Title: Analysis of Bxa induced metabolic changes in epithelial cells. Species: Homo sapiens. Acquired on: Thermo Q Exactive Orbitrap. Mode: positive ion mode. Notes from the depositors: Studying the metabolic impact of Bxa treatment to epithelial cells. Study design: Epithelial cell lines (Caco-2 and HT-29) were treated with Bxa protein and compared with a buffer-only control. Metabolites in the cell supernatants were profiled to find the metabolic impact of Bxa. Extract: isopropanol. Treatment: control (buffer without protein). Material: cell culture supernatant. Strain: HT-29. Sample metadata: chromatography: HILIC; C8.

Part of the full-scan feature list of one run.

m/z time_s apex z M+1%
163.133 734 1.7e5 - -
158.027 735 1.6e5 - -
170.081 735 8.5e4 - -
130.159 737 2.2e4 - -
159.969 738 3.6e4 - -
141.959 738 1.7e5 - -
170.081 739 8.6e4 - -
163.133 740 1.7e5 - -
141.959 740 1.8e5 - -
158.027 741 1.6e5 - -
132.102 741 1.1e5 - -
141.959 742 1.8e5 - -
86.096 743 5.0e4 - -
132.102 743 1.3e5 - -
158.027 744 1.7e5 - -
132.102 745 1.2e5 - -
84.960 745 6.1e4 - -
159.969 746 3.2e4 - -
163.133 747 1.7e5 - -
204.134 749 5.6e4 - -
158.027 750 1.7e5 - -
132.102 751 1.2e5 - -
141.000 751 6.1e4 - -
152.118 752 2.1e4 - -
163.133 753 1.8e5 - -
141.959 754 1.9e5 - -
144.982 754 7.2e4 - -
292.142 755 3.6e4 - -
141.959 756 1.8e5 - -
214.084 757 2.1e4 - -
132.102 758 1.2e5 - -
141.959 759 1.9e5 - -
132.102 759 1.1e5 - -
163.133 760 1.7e5 - -
292.142 760 2.7e4 - -
158.027 760 1.8e5 - -
199.189 761 5.4e4 - -
132.102 762 1.2e5 - -
214.083 762 1.9e4 - -
170.081 763 7.2e4 - -
170.081 766 7.7e4 - -
163.133 767 1.8e5 - -
214.096 767 1.9e4 - -
158.027 768 1.8e5 - -
203.081 768 1.4e5 - -
132.102 768 1.1e5 - -
132.102 769 1.2e5 - -
158.027 769 1.7e5 - -
163.133 770 1.7e5 - -
214.084 771 2.0e4 - -
132.102 773 1.1e5 - -
128.071 774 5.2e4 - -
141.959 775 2.0e5 - -
163.133 775 1.8e5 - -
74.096 775 9.3e4 - -
158.027 776 1.8e5 - -
144.982 776 6.4e4 - -
123.055 777 2.7e4 - -
163.133 778 1.7e5 - -
132.102 778 1.1e5 - -
144.982 778 6.7e4 - -
203.081 779 1.3e5 - -
158.027 780 1.8e5 - -
182.985 781 7.4e4 - -
132.102 781 1.1e5 - -
197.173 782 4.2e4 - -
132.102 782 1.0e5 - -
128.071 782 4.6e4 - -
163.133 783 1.8e5 - -
182.985 784 7.2e4 - -
132.102 784 1.1e5 - -
132.102 786 1.2e5 - -
203.081 786 1.3e5 - -
214.096 787 1.9e4 - -
163.133 788 1.9e5 - -
182.985 788 7.2e4 - -
144.982 788 6.9e4 - -
132.102 790 1.1e5 - -
214.084 790 2.0e4 - -
125.986 793 1.8e5 - -
158.027 793 1.7e5 - -
126.055 793 2.2e4 - -
158.027 794 1.8e5 - -
159.969 794 4.5e4 - -
132.102 796 1.1e5 - -
74.096 796 9.5e4 - -
182.985 797 7.7e4 - -
158.027 797 1.8e5 - -
132.102 798 1.1e5 - -
159.969 798 3.9e4 - -
170.081 799 6.9e4 - -
203.081 800 1.3e5 - -
74.096 801 9.6e4 - -
118.065 802 5.7e4 - -
158.027 803 1.8e5 - -
163.133 804 1.8e5 - -
132.102 804 1.0e5 - -
214.084 804 1.9e4 - -
125.986 804 1.9e5 - -
144.982 804 6.8e4 - -
